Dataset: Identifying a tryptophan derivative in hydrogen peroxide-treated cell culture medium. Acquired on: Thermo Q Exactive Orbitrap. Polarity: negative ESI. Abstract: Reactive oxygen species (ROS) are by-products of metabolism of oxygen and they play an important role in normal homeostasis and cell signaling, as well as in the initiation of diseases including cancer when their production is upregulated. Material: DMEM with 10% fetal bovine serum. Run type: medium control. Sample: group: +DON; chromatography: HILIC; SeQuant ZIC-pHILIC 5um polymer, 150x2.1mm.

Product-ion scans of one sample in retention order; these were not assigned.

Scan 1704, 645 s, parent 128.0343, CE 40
{"ms2": [[52.6569,71],[62.6787,98],[64.2349,77],[65.9697,79],[76.2641,78],[82.3091,72],[128.0342,100]]}

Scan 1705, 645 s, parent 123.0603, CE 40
{"ms2": [[75.0117,41],[77.0274,100],[104.0221,9],[123.0607,14]]}

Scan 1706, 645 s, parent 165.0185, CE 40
{"ms2": [[56.5701,10],[59.3231,7],[60.8842,8],[62.6786,9],[63.1749,8],[63.3922,8],[64.6440,7],[65.2706,8],[85.3404,9],[104.2257,9],[121.0284,100],[142.3819,11],[157.1317,12]]}

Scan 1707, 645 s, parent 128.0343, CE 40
{"ms2": [[69.8370,22],[87.3185,19],[88.0394,100],[100.5649,29],[111.0484,19]]}

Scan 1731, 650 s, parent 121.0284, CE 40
{"ms2": [[58.0505,62],[62.6559,61],[101.8911,72],[112.4430,61],[121.0282,100]]}

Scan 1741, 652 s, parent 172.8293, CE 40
{"ms2": [[78.2947,4],[83.2076,3],[133.8915,4],[135.9579,3],[160.5267,4],[172.8300,100]]}

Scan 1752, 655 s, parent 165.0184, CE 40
{"ms2": [[79.9561,17],[83.9924,12],[122.0316,100],[128.0701,12]]}

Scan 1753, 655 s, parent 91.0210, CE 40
{"ms2": [[59.9661,29],[74.9897,100],[83.1989,13]]}

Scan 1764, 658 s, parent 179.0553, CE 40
{"ms2": [[59.0128,89],[73.6163,75],[76.2978,80],[115.4446,98],[168.8974,100]]}

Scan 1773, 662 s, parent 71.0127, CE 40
{"ms2": [[52.4790,100]]}

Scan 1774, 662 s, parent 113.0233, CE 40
{"ms2": [[51.7915,8],[56.6533,9],[60.0658,10],[62.0958,8],[68.9947,100],[79.2427,8],[84.1948,10],[93.1738,8],[109.2689,10]]}

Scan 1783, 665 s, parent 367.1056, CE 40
{"ms2": [[54.9103,14],[216.8984,100],[226.2677,16],[243.0761,13],[279.3513,13],[321.6968,17]]}

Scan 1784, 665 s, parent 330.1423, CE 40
{"ms2": [[111.9686,11],[157.1367,14],[161.0060,13],[171.0178,13],[216.8900,100],[251.1435,12],[279.3460,12]]}

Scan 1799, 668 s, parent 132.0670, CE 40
{"ms2": [[51.3096,36],[55.5022,26],[59.5664,25],[78.2950,37],[114.0567,45],[132.0664,100]]}

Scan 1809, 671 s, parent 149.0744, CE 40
{"ms2": [[105.0653,55],[113.0534,100],[131.0637,93],[149.0743,75]]}

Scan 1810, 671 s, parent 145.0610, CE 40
{"ms2": [[78.2940,80],[87.2548,92],[116.4081,94],[119.7456,95],[127.0514,100],[143.0159,88],[145.0603,95]]}

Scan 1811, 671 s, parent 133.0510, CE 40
{"ms2": [[50.4662,34],[50.5059,31],[51.3085,30],[51.3544,32],[74.1935,31],[86.2441,31],[100.5615,39],[133.0508,100]]}

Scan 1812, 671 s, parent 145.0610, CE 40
{"ms2": [[128.0345,90],[128.0468,95],[129.0307,100],[133.8819,88]]}

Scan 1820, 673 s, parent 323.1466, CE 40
{"ms2": [[55.9717,18],[86.0821,17],[105.9089,20],[111.1447,18],[157.1298,19],[216.9760,32],[217.0023,100]]}

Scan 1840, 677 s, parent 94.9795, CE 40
{"ms2": [[51.3630,6],[78.9580,100],[85.5384,8]]}

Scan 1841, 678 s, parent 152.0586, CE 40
{"ms2": [[88.0392,10],[103.1279,3],[107.0654,100],[134.0480,56],[152.0589,33]]}

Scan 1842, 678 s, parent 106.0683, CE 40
{"ms2": [[51.9779,46],[106.0684,100]]}

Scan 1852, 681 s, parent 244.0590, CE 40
{"ms2": [[54.0179,17],[78.2935,17],[180.9922,17],[218.5265,100]]}

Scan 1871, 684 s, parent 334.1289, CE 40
{"ms2": [[101.8617,59],[193.0915,58],[224.9819,100],[251.8161,63]]}

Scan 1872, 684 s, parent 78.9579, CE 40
{"ms2": [[55.9821,5],[56.8747,4],[78.9579,100]]}

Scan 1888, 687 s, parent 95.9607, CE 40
{"ms2": [[77.9685,24],[78.9579,100],[95.9605,8]]}

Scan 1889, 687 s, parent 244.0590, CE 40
{"ms2": [[50.6797,22],[51.3088,29],[57.9420,21],[91.2859,22],[105.5437,23],[149.4116,21],[192.0194,24],[218.5207,100],[224.3242,20],[227.1896,22]]}

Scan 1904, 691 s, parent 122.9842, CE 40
{"ms2": [[51.3100,8],[55.2558,8],[61.5994,7],[78.9578,100],[81.2611,8],[108.1445,7]]}

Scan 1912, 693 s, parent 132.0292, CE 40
{"ms2": [[55.1509,17],[61.4776,16],[63.8741,21],[88.0392,100],[115.0035,20],[132.0287,31]]}

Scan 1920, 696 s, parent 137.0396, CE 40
{"ms2": [[52.0179,3],[74.0227,22],[92.0464,100],[95.9966,3],[119.0159,28],[119.0283,5],[137.0396,34]]}
